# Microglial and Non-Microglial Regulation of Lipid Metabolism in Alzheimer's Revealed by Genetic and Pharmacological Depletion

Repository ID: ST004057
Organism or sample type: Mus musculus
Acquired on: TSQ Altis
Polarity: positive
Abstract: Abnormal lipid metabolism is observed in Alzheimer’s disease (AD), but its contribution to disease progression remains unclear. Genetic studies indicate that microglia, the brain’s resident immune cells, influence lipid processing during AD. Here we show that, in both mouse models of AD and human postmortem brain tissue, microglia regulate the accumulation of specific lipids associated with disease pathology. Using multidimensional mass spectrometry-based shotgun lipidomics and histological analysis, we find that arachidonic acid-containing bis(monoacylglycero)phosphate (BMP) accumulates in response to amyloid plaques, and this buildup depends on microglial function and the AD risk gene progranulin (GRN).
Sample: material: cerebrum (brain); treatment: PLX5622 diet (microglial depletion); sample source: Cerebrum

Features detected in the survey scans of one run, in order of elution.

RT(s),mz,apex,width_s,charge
4,601.6,7.9e4,10,-
4,779.7,4.4e4,4,-
4,692.0,1.0e5,6,-
5,563.6,3.4e5,4,-
5,549.0,1.7e5,7,-
6,486.6,1.4e5,4,-
6,630.7,5.9e4,7,-
7,529.5,2.9e5,5,-
7,515.8,1.6e5,5,-
7,597.0,1.3e5,6,-
7,539.5,9.3e4,7,-
7,565.9,7.3e4,7,-
7,749.7,5.2e4,10,-
8,483.4,9.7e4,8,-
8,659.8,8.3e4,4,-
8,743.1,4.3e4,11,-
9,516.6,5.5e5,4,-
9,706.1,1.0e5,10,-
10,604.0,1.8e5,12,-
10,540.5,1.3e5,8,-
10,578.7,3.1e5,6,-
10,507.9,1.8e5,7,-
10,525.9,1.2e5,5,-
10,559.1,8.6e4,7,-
11,490.9,2.0e5,7,-
11,565.4,1.1e5,4,-
11,663.9,1.0e5,6,-
11,692.8,9.2e4,9,-
11,530.7,8.5e4,5,-
11,716.0,7.0e4,7,-
11,702.2,5.6e4,7,-
13,639.7,6.5e4,8,-
13,672.6,6.3e4,7,-
13,724.4,6.3e4,6,-
13,702.9,9.3e4,5,-
13,631.1,8.1e4,3,-
13,729.0,4.9e4,4,-
14,518.7,3.9e5,5,-
14,600.4,2.3e5,4,-
14,747.8,6.6e4,4,-
15,573.9,3.2e5,5,-
15,494.5,2.7e5,4,-
16,667.9,8.8e4,13,-
